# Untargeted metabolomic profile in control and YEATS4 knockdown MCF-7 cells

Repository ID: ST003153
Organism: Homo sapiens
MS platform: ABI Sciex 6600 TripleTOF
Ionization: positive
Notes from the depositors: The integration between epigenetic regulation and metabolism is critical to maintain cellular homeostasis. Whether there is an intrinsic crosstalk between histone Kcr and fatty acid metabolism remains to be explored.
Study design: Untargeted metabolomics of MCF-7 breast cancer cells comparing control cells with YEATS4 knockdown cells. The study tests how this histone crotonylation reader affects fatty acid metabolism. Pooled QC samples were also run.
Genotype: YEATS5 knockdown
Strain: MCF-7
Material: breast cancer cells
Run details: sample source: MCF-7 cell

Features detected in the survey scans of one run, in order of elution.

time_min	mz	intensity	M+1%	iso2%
6.99	746.103	1.5e3	-	-
6.99	292.991	1.4e3	-	-
7.00	345.085	1.3e4	-	-
7.00	961.525	3.3e3	50	-
7.00	507.299	2.7e3	48	-
7.00	559.249	1.6e3	-	-
7.01	479.265	1.3e4	24	44
7.01	303.598	4.0e3	-	-
7.01	342.181	3.0e3	-	-
7.01	244.143	2.8e3	31	-
7.01	855.458	2.3e3	-	-
7.01	631.814	1.6e3	57	-
7.01	571.162	1.6e3	-	-
7.01	237.205	1.5e3	-	-
7.01	457.212	1.4e3	-	-
7.02	590.144	1.2e4	23	11
7.02	186.083	6.8e3	-	-
7.02	144.070	2.9e3	-	-
7.02	606.117	2.6e3	29	-
7.02	363.096	2.2e3	-	-
7.02	532.307	1.9e3	-	-
7.03	508.191	5.7e3	20	-
7.03	339.109	5.0e3	-	-
7.03	342.177	3.8e3	-	-
7.03	662.114	3.8e3	-	-
7.03	160.066	2.1e3	-	-
7.03	661.612	2.1e3	-	-
7.03	509.192	1.5e3	-	-
7.05	238.047	3.8e3	-	-
7.05	661.864	3.2e3	53	-
7.05	881.815	2.2e3	169	-
7.05	193.035	1.3e3	-	-
7.06	416.231	6.6e3	22	-
7.06	564.323	5.1e3	65	-
7.06	275.181	4.6e3	-	-
7.06	313.077	4.1e3	-	-
7.06	589.308	3.7e3	-	-
7.06	1127.647	3.0e3	62	22
7.06	95.063	2.4e3	-	-
7.06	280.105	1.6e3	-	-
7.07	818.415	7.0e3	81	-
7.07	361.092	3.6e3	-	-
7.07	647.387	3.0e3	35	-
7.07	517.272	1.9e3	40	42
7.07	575.317	1.7e3	40	-
7.07	290.155	1.5e3	-	-
7.07	545.944	1.5e3	-	-
7.07	377.067	1.4e3	-	-
7.08	330.086	1.3e4	12	-
7.08	343.247	9.5e3	22	-
7.08	346.059	4.2e3	-	-
7.08	757.122	4.2e3	-	-
7.08	358.135	2.6e3	-	-
7.08	401.230	2.4e3	-	-
7.08	264.111	2.3e3	-	-
7.08	93.047	2.3e3	-	-
7.08	387.214	2.1e3	-	-
7.08	599.812	1.9e3	-	-
7.08	545.327	1.8e3	-	-
7.08	244.174	1.6e3	-	-
7.08	1184.574	1.5e3	-	-
7.08	1184.912	1.3e3	-	-
7.10	1187.113	5.2e3	121	-
7.10	1198.105	4.8e3	71	-
7.10	83.062	4.1e3	-	-
7.10	400.245	3.7e3	-	-
7.10	366.111	3.2e3	-	-
7.10	928.569	2.4e3	90	-
7.10	1196.130	2.4e3	-	-
7.10	1103.645	2.4e3	-	-
7.10	792.078	2.3e3	-	-
7.10	328.069	2.1e3	-	-
7.10	1199.613	1.9e3	-	-
7.10	1103.394	1.8e3	112	-
7.10	1005.511	1.8e3	156	-
7.10	1196.628	1.6e3	-	-
7.10	318.213	1.3e3	-	-
7.11	586.262	1.2e4	29	-
7.11	175.125	6.2e3	-	-
7.11	324.058	5.6e3	-	-
7.11	420.179	2.7e3	-	-
7.11	374.229	2.4e3	-	-
7.11	168.071	2.2e3	-	-
7.11	266.052	1.6e3	-	-
7.11	359.206	1.5e3	-	-
7.12	134.031	8.5e3	9	-
7.12	245.066	8.2e3	14	-
7.12	302.076	7.7e3	11	-
7.12	1189.703	7.3e3	125	-
7.12	793.472	7.1e3	124	-
7.12	800.798	5.3e3	99	-
7.12	378.073	2.7e3	-	-
7.12	431.195	1.7e3	-	-
7.12	622.797	1.7e3	-	-
7.14	604.330	4.1e3	30	-
7.14	651.396	3.8e3	77	-
7.14	692.358	3.4e3	-	-
7.15	527.180	7.1e3	21	-
7.15	762.429	2.0e3	-	-
7.15	315.185	1.9e3	31	-
